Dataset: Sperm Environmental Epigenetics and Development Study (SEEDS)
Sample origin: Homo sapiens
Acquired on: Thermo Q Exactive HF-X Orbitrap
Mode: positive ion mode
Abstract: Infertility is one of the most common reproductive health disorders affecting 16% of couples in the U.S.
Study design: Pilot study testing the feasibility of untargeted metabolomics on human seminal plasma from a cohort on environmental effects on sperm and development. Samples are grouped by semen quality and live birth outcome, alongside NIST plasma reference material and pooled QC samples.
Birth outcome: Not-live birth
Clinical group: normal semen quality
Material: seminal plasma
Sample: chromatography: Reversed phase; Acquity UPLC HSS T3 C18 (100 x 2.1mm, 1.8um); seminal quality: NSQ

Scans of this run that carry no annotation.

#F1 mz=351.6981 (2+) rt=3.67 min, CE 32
# m/z,Abund (%)
351.6985,100
346.1656,4
343.1858,12
342.6963,12
336.9337,5
333.0532,4
313.1709,8
295.6579,8
295.1569,40
287.1767,7
286.6466,9
286.1503,8
271.1810,4
241.0820,4
230.6362,5
222.6568,12
219.8744,4
187.1063,5
175.1195,5
166.1150,4
129.1029,9
115.0865,6
112.0874,8
110.0711,9
102.0548,13
86.0965,13
84.0806,5
84.0444,28
72.0808,4
70.0652,13

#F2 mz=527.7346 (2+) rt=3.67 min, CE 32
# m/z,Abund (%)
797.9401,8
797.4442,31
796.9454,28
796.4501,16
682.8875,9
599.6578,19
599.3167,8
531.9662,14
531.6269,15
512.5748,15
512.2395,18
229.1181,8
204.0866,18
202.1266,14
201.1234,43
187.0795,6
186.0760,28
168.0663,8
164.0824,8
157.0795,6
156.0767,27
144.0657,31
138.0546,25
136.0861,8
129.1021,25
126.0550,39
111.0745,10
110.0714,100
98.0598,6
88.0389,7
87.0552,8
86.0966,16
85.0283,12
84.0807,14
84.0444,31
75.0442,40

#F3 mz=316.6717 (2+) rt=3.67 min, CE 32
# m/z,Abund (%)
423.7187,30
416.2592,29
414.7099,37
336.1571,17
302.0614,25
213.0715,46
203.0487,100
199.3789,16
187.1096,40
100.0218,41
86.0974,17
84.0800,13
84.0448,68
74.0605,70
72.0812,19
70.0651,21
60.0448,23
56.0498,24

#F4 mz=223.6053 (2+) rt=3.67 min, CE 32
# m/z,Abund (%)
345.1150,3
319.1429,9
301.1283,4
299.1143,6
273.1360,3
240.1314,3
229.0020,3
228.1108,3
228.0198,8
227.0220,39
226.0432,92
225.1443,3
210.0131,3
209.0115,28
208.0324,17
207.0321,100
191.0014,3
156.0769,30
129.1020,9
110.0713,22
84.0807,7
84.0441,18
73.0465,3
58.0651,7
56.2568,4
56.0498,12

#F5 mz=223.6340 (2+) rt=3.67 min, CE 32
# m/z,Abund (%)
345.1200,5
319.1406,9
301.1319,5
299.1139,5
273.1346,4
228.0211,7
227.0219,42
226.0435,100
210.0148,6
209.0112,28
208.0331,20
207.0324,94
191.0026,4
156.1044,3
156.0769,28
136.0756,4
129.1018,8
110.0713,22
100.0760,3
84.0808,5
84.0443,14
73.0469,3
58.0653,6
56.2568,4
56.0499,10

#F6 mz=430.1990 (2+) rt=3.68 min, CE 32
# m/z,Abund (%)
517.7045,13
200.1390,24
156.0772,90
153.0621,12
147.0761,44
130.0499,36
129.1019,45
129.0665,13
116.1615,14
110.0713,100
108.0924,13
101.0714,12
97.9136,11
88.0391,28
87.0543,17
84.0806,15
84.0447,68
83.8805,14
70.0649,21

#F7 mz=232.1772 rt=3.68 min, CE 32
# m/z,Abund (%)
173.0808,33
149.1302,3
85.0284,100
60.0809,8

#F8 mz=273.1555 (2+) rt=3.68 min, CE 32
# m/z,Abund (%)
447.0099,12
396.2006,30
320.1620,12
268.1422,39
258.8985,100
232.6363,43
230.9079,19
228.1144,12
227.0058,15
218.8710,14
202.9127,51
155.9748,15
153.1046,19
144.9578,14
110.0716,15
86.0965,72
84.0441,62
70.0656,13
69.0702,12
53.8215,10

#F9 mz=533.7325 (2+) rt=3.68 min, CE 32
# m/z,Abund (%)
650.3123,16
649.8082,31
647.3395,7
641.2972,4
600.2748,11
585.7625,4
542.7597,6
533.7358,6
527.9055,7
527.5776,5
519.2528,5
490.8861,6
484.7395,8
479.8977,4
479.5604,14
479.2270,28
404.2316,6
400.1997,5
392.7037,12
349.1128,13
302.1358,6
301.1287,39
284.1017,14
273.1348,11
253.0946,5
237.1361,5
228.1126,11
209.1388,11
203.0543,4
166.0614,16
164.1189,5
159.0764,5
136.0750,16
129.1021,7
110.0714,100
84.0810,8

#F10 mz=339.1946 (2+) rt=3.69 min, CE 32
# m/z,Abund (%)
512.8232,37
217.0644,100
200.0380,96
116.0707,64
110.0719,84
106.0498,68
84.0454,58
75.5804,32
72.0809,82
71.7477,35
70.0662,42
65.2427,34

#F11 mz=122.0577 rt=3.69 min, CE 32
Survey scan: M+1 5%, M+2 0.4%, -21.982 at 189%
# m/z,Abund (%)
122.0589,80
106.9408,22
95.0495,100
89.8673,23

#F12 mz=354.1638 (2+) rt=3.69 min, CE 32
# m/z,Abund (%)
527.2413,8
509.2275,4
428.1811,7
410.1659,12
409.6046,4
392.1551,19
366.1404,5
341.1453,9
327.6443,5
323.1373,7
299.1315,7
270.1423,6
258.1096,16
250.1317,4
240.0965,40
212.1028,14
195.0768,7
192.0866,7
187.1056,5
183.5743,3
171.0763,13
163.0711,100
159.7620,3
147.0771,9
145.0612,15
129.0660,31
102.0549,13
101.0710,5
84.0816,4
84.0444,28
76.0395,28
74.0602,5
72.0809,47
60.0446,91

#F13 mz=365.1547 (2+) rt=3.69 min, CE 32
# m/z,Abund (%)
549.2278,12
521.2310,23
473.2048,17
472.2027,74
428.1765,11
410.1658,16
393.1478,10
392.1593,26
372.1548,10
371.1536,99
347.6435,15
347.1394,10
347.0367,18
341.1472,28
324.1203,16
323.1362,9
302.8132,11
284.1208,22
241.0940,9
240.0976,87
223.0688,12
212.1003,28
195.0768,17
187.1062,10
185.0540,50
167.0804,11
163.0714,79
145.0613,12
129.0658,89
102.0547,39
98.0214,9
84.0444,100
76.0391,25
74.0598,17
72.0807,35
60.0448,51

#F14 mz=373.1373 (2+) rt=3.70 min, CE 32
# m/z,Abund (%)
365.1255,7
364.6290,54
364.1323,100
356.1148,4
355.6200,10
355.1251,10
349.1278,4
344.6263,6
342.6141,7
342.1185,21
336.1164,13
335.6223,23
333.6081,5
333.1118,8
327.1093,10
326.6160,9
314.1053,9
313.6073,13
308.6166,9
305.0995,4
304.6043,8
298.6041,4
291.0975,5
286.6037,4
277.5968,5
247.0913,4
129.1027,7
129.0659,4
110.0713,4
102.0541,5
86.0962,4
84.0808,5
84.0447,13
72.0808,9
70.0652,6
60.0446,5

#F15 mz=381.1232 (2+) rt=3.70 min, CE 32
# m/z,Abund (%)
372.6158,34
372.1176,75
363.6041,24
363.1115,26
350.6082,28
350.1043,47
343.6032,17
341.5973,26
341.1001,31
321.0796,30
320.5893,17
306.0789,18
305.5814,20
304.0771,17
218.8149,16
163.0720,43
147.0763,17
129.0661,47
110.0715,51
102.0552,51
84.0443,100
76.0392,18
72.0809,41
60.0447,22

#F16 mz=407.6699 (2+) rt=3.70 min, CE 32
# m/z,Abund (%)
656.2809,9
596.1985,14
521.6405,8
501.2455,16
386.2093,11
182.2987,8
157.0613,10
128.3906,9
116.0709,65
110.0719,9
102.0547,18
88.0393,31
84.0444,12
70.0652,100
62.5074,8

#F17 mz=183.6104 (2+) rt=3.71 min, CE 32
# m/z,Abund (%)
253.1304,18
235.1198,57
202.0395,20
201.9223,24
168.9751,20
168.9266,12
166.0890,18
166.0571,28
165.0666,20
156.0779,14
155.0820,28
150.9658,55
150.9404,10
149.9625,18
147.0573,9
137.0725,77
132.9589,36
123.9468,11
122.9737,10
120.0541,10
119.0600,13
116.0711,39
110.0716,100
107.0609,10
106.9350,13
105.9346,37
105.0341,10
104.9639,33
90.9479,14
89.0430,10
86.0964,80
84.9597,60
72.9376,13
71.9299,12
70.0653,25
69.0336,16

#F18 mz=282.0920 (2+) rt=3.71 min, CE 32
# m/z,Abund (%)
359.2006,8
350.1939,14
349.1640,20
335.1726,10
300.0623,100
294.6770,7
293.6501,7
288.2045,6
285.0150,6
284.0312,17
276.8102,8
270.8073,17
267.9966,7
267.5878,10
267.0869,43
266.0170,8
264.1207,5
258.5754,8
255.0753,8
253.8811,9
249.5661,5
238.5766,10
233.1145,7
222.6528,5
177.5586,5
176.5518,5
165.0542,6
162.5528,12
154.0402,5
136.0763,38
110.0713,6
107.0498,20
102.0541,5
86.0961,18
84.0445,40
70.0652,13

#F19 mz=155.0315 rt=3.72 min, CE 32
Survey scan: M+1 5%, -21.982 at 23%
# m/z,Abund (%)
155.0333,5
141.0137,52
140.9396,14
138.0202,5
137.0710,4
136.9552,3
136.9315,3
127.0344,3
123.0034,18
122.9283,20
116.9656,5
113.0189,100
109.1019,4
109.0646,3
108.9595,29
107.1340,3
106.9437,30
99.0036,7
98.9556,3
95.0083,17
94.9433,8
93.9361,16
92.9929,4
90.9482,8
90.9032,22
81.0694,5
80.9925,5
80.9454,3
77.9400,4
76.9327,4
60.9389,5

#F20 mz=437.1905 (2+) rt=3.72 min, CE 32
# m/z,Abund (%)
633.3019,3
570.2330,3
470.2355,11
437.1903,100
435.1992,4
428.6842,4
428.1860,8
413.2134,5
372.6686,7
358.1477,6
323.1825,5
317.6552,4
317.1533,13
288.1457,4
276.1552,17
266.1613,6
259.1291,4
247.1069,3
241.0813,6
213.0865,7
195.0850,25
178.0612,7
177.0770,3
167.0919,12
148.0599,8
137.0795,5
136.0758,93
130.0500,4
129.1022,13
129.0676,4
122.0717,3
119.0490,3
110.0714,39
102.0550,14
84.0809,14
84.0444,37

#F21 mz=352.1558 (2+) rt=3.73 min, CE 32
# m/z,Abund (%)
496.2526,9
384.1706,6
349.1977,6
334.1536,22
330.6627,20
330.1605,74
321.6525,8
295.1587,20
290.1589,9
288.1442,7
286.6446,6
276.1578,6
265.6403,8
256.6338,11
248.6277,7
237.1324,7
221.1004,8
220.1155,9
219.1136,8
209.1383,10
195.0874,12
193.1099,8
178.0596,11
167.0931,9
162.0912,14
148.0599,8
136.0756,79
130.0499,11
129.1023,21
110.0714,100
102.0548,21
91.0541,6
86.0966,21
84.0809,29
84.0442,32
70.0650,12

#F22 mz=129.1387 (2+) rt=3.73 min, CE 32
# m/z,Abund (%)
133.0251,3
132.9590,2
129.1393,7
127.0350,6
115.0147,34
113.0194,6
112.1122,10
111.0436,2
101.1067,3
101.0596,5
96.9383,4
86.0610,2
84.0808,34
84.0444,100
83.0697,9
83.0593,4
83.0492,6
82.0654,4
71.0497,3
70.0650,2
68.9972,6
59.0494,8
57.0337,4
56.0500,4
55.0543,2

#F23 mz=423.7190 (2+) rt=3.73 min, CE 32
# m/z,Abund (%)
720.8079,6
586.2662,16
529.9106,8
475.5662,10
423.7207,30
417.8619,8
415.2171,11
414.7077,13
399.8527,7
396.6838,6
329.6199,5
262.1425,7
240.1367,7
216.0981,15
209.1368,7
187.0714,7
181.0591,7
166.0616,6
159.0780,13
148.0602,5
141.0653,5
136.0772,6
129.1017,34
111.0743,12
110.0714,100
105.0664,15
102.0543,8
101.0713,12
99.3059,5
88.0396,8
84.0810,26
84.0443,38
74.0601,14
72.0808,13
70.0653,93
60.0446,6

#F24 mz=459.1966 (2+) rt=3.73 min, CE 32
# m/z,Abund (%)
661.3087,5
593.3283,4
578.2298,4
577.8990,7
572.5531,4
572.2278,5
571.8848,4
566.5536,5
566.2349,4
539.5527,5
385.1343,5
262.1408,7
257.0748,5
229.0830,14
213.0895,8
201.1236,11
185.0935,11
182.0817,6
165.0535,7
159.0768,11
141.0676,5
136.0758,27
129.1021,25
126.0548,6
110.0714,27
102.0557,9
101.0715,8
88.0395,9
86.0964,6
84.0811,14
84.0444,26
83.0608,4
75.0447,8
73.0845,5
72.0809,100
70.0654,4

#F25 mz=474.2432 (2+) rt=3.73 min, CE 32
# m/z,Abund (%)
654.7594,16
654.2695,33
653.7680,54
609.2534,10
605.7520,7
605.2363,12
560.7281,6
474.2445,100
465.7355,23
465.2388,67
436.5169,24
436.1821,19
417.7048,12
408.6955,19
390.6806,10
359.1940,6
294.6738,6
243.1396,9
209.1391,6
203.1020,9
136.0755,8
129.1021,13
110.0713,54
88.0393,9
86.0964,75
84.0807,13
84.0439,17
74.0602,9
72.0809,14
70.0652,49
69.0698,8

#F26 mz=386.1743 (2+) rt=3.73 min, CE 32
# m/z,Abund (%)
421.5973,5
386.1697,22
377.6703,6
377.1676,7
363.6236,5
355.1625,7
276.6092,14
270.1243,10
256.1232,11
239.1137,7
166.0969,7
165.4870,5
156.5240,5
156.0758,6
136.0755,5
129.1022,6
118.7488,5
111.0738,6
110.0713,100
86.0973,5
84.0804,7
84.0441,16
83.0603,7
72.0811,46
70.0653,12

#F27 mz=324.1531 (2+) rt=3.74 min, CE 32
# m/z,Abund (%)
516.6567,12
434.2038,11
433.2062,78
415.1932,13
278.1147,14
209.0558,56
196.0616,46
187.4529,8
187.1079,100
181.0614,22
169.0971,8
148.0608,11
142.0873,11
130.0500,11
127.0873,20
120.0806,9
116.0708,32
112.0863,10
110.0733,8
102.0543,23
88.0393,17
84.0444,21
72.0807,35
70.0651,27
68.2467,7
61.9643,7
61.6839,9
58.5027,9
55.1469,10

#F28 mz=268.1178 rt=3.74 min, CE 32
# m/z,Abund (%)
268.1213,59
253.8769,57
222.1143,99
162.0920,43
156.0777,69
136.0624,91
128.0694,40
121.0845,56
120.0813,100
84.0446,92
61.0848,36

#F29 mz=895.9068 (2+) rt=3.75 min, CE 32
# m/z,Abund (%)
1277.5934,1
1276.6199,2
1140.5293,2
1139.5422,3
1025.5410,2
1024.5220,4
1007.5067,1
895.9009,100
887.8887,3
887.3914,6
886.8956,3
805.8685,2
805.3693,2
789.3552,4
788.8597,7
780.3461,1
767.2955,2
741.3484,1
652.2607,1
639.3069,3
638.8047,5
624.2760,1
553.1990,1
515.2113,1
293.1123,2
292.1301,2
253.0929,4
247.1064,1
225.0983,1
216.0982,1
215.1027,5
187.1082,2
169.0975,2
164.1188,1
159.0771,1
129.1018,3

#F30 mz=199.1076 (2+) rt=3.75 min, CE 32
# m/z,Abund (%)
247.1207,4
221.1024,3
200.6148,2
199.1079,100
188.9238,2
184.9685,19
183.9102,2
181.0975,49
174.9843,2
168.9743,5
166.9602,2
163.0866,72
159.0138,2
158.9801,2
157.0175,2
156.9768,2
153.1027,2
152.9692,3
151.0867,4
145.0807,2
144.9976,3
137.0721,7
135.0918,19
134.9585,2
133.0764,5
121.0761,30
110.0718,2
109.0768,3
106.9637,2
100.0756,5
86.0961,4
84.0445,2
74.0966,10
61.0285,2

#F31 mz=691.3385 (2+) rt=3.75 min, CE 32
# m/z,Abund (%)
1171.5275,4
956.4451,2
827.3906,1
739.3132,1
699.3320,1
691.3400,100
683.3206,2
682.8292,5
682.3360,4
647.3146,4
646.8164,8
635.2973,6
634.7969,17
625.7924,2
590.2795,3
586.2729,3
570.2928,3
442.1972,2
433.2404,3
295.1424,2
267.1098,2
258.1086,3
241.0838,2
240.1431,2
225.0991,2
221.1041,2
218.1498,6
216.0973,4
211.1442,2
185.0918,3
183.1491,4
157.0971,4
129.1024,10
110.0715,10
105.0661,2
101.0711,4

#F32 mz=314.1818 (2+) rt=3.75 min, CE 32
# m/z,Abund (%)
514.2833,3
419.2124,2
340.1693,2
339.1761,3
323.1388,4
322.1545,4
314.1828,100
305.6772,9
305.1768,28
301.0609,3
300.0620,23
288.2023,4
284.6613,3
284.0293,2
282.0542,5
275.6528,7
271.1736,2
258.1382,11
257.6400,53
252.6502,5
249.6617,5
249.1345,7
248.6359,19
209.0916,4
193.1201,3
175.1190,5
166.0974,9
129.1025,5
129.0654,2
114.0666,23
112.0879,3
102.0552,6
86.0965,14
84.0443,11
72.0806,4
70.0653,9

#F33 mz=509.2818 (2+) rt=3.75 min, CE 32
# m/z,Abund (%)
761.4147,3
760.4189,9
647.3362,10
548.2668,11
530.2604,4
509.2827,43
500.7768,11
500.2777,22
452.2874,3
444.7610,3
419.2246,10
384.1870,3
371.2279,10
353.2179,8
335.2083,5
315.1667,3
297.1548,4
270.1816,4
258.1454,6
241.1382,3
240.1341,29
234.1086,9
222.1238,8
213.1604,4
186.1237,16
185.1651,6
147.0764,8
139.0862,3
130.1058,5
130.0500,6
129.1023,100
110.0718,4
86.0964,8
84.0808,27
84.0446,5
72.0809,3

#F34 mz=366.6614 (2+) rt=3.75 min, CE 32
# m/z,Abund (%)
278.1845,56
269.1854,28
256.0520,26
251.1263,76
200.1416,34
177.5647,49
156.0758,36
147.0765,30
138.0558,70
130.0500,60
129.1015,46
110.0717,45
102.8773,28
102.0547,52
88.0393,34
84.0806,29
84.0445,100
72.0801,31
51.7804,22

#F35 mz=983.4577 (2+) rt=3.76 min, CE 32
# m/z,Abund (%)
1751.7223,2
1067.4969,2
1016.4247,1
983.4460,100
974.9412,3
974.4395,3
931.4248,2
930.9260,2
930.4401,2
876.8826,10
876.3848,17
867.8793,2
867.3907,2
865.4124,2
824.3654,1
823.8721,3
822.3403,1
815.3587,2
814.8643,2
758.8440,1
758.3516,3
736.3654,1
694.3219,1
685.2878,1
428.1773,4
314.1403,2
313.1519,1
295.1429,1
266.1609,1
226.1222,2
209.0925,1
195.0872,3
187.1441,11
185.0923,1
167.0920,1
157.0970,1

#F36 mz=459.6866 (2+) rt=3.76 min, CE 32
# m/z,Abund (%)
898.6644,13
896.3071,15
895.3354,23
809.7733,14
391.6834,25
344.9965,14
262.1446,17
229.0781,21
213.0883,16
185.0925,18
129.1026,55
110.0716,42
101.0700,13
88.0391,12
84.0810,31
84.0447,57
72.0808,100

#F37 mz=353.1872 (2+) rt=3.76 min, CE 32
# m/z,Abund (%)
405.2668,10
404.2617,59
387.2347,4
353.1873,100
344.6764,13
344.1824,8
303.2125,5
302.1136,6
300.6657,5
296.1740,8
295.6740,37
287.1635,12
284.1020,6
276.1664,41
275.1216,5
274.1181,40
258.1538,7
241.1299,7
232.1391,6
187.0867,9
175.1194,5
170.0594,13
169.0770,8
159.0919,23
158.0855,9
158.0589,5
147.1117,8
143.0453,31
132.0810,34
130.0861,6
130.0659,33
129.1021,7
112.0866,4
88.0394,21
84.0810,14
70.0289,6

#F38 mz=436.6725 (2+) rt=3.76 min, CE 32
# m/z,Abund (%)
613.2182,13
596.1963,6
595.2188,9
412.1425,9
355.1257,32
347.1567,15
329.1448,7
327.1290,7
283.1034,10
272.1241,7
260.1245,37
244.0909,15
242.1180,10
238.0815,8
227.0652,36
209.0548,10
202.0816,8
199.0715,17
185.0915,23
181.0605,26
172.0713,7
169.0619,11
163.0711,26
157.0970,17
157.0611,6
145.0607,11
139.0502,7
136.0760,15
129.1020,7
129.0668,9
110.0712,14
101.0709,33
88.0391,6
84.0444,48
76.0392,18
70.0652,100

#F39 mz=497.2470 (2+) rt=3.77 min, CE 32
# m/z,Abund (%)
848.4175,7
847.4142,19
819.4107,8
719.3598,9
701.3467,8
632.3306,12
575.3033,11
518.2857,18
497.2469,100
490.2923,8
489.2350,14
488.7337,34
488.2373,7
479.7288,11
424.2125,14
415.2072,14
410.2139,8
405.2002,24
388.1734,20
368.6951,10
360.1790,14
351.1781,10
288.1572,9
268.1403,38
258.1074,15
257.1253,9
241.0808,13
240.1469,8
147.0765,66
130.0501,50
112.0870,8
110.0714,44
101.0711,30
86.0965,19
84.0445,54
70.0651,11

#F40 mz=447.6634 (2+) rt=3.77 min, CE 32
# m/z,Abund (%)
651.2256,17
635.1860,12
607.2021,11
564.5826,40
558.9059,16
540.2057,57
526.2354,18
483.1772,12
377.1069,10
369.1375,46
364.1215,11
355.1249,20
325.6264,14
282.1054,25
260.1228,13
253.0912,12
244.0924,18
234.1083,13
227.0671,38
199.0730,22
187.1082,13
187.0716,9
185.0529,29
182.0814,11
181.0611,30
165.0548,10
159.0769,27
136.0756,29
129.0653,13
110.0715,51
101.0709,42
88.0392,29
84.0443,75
76.0391,19
72.0808,100
70.0653,62
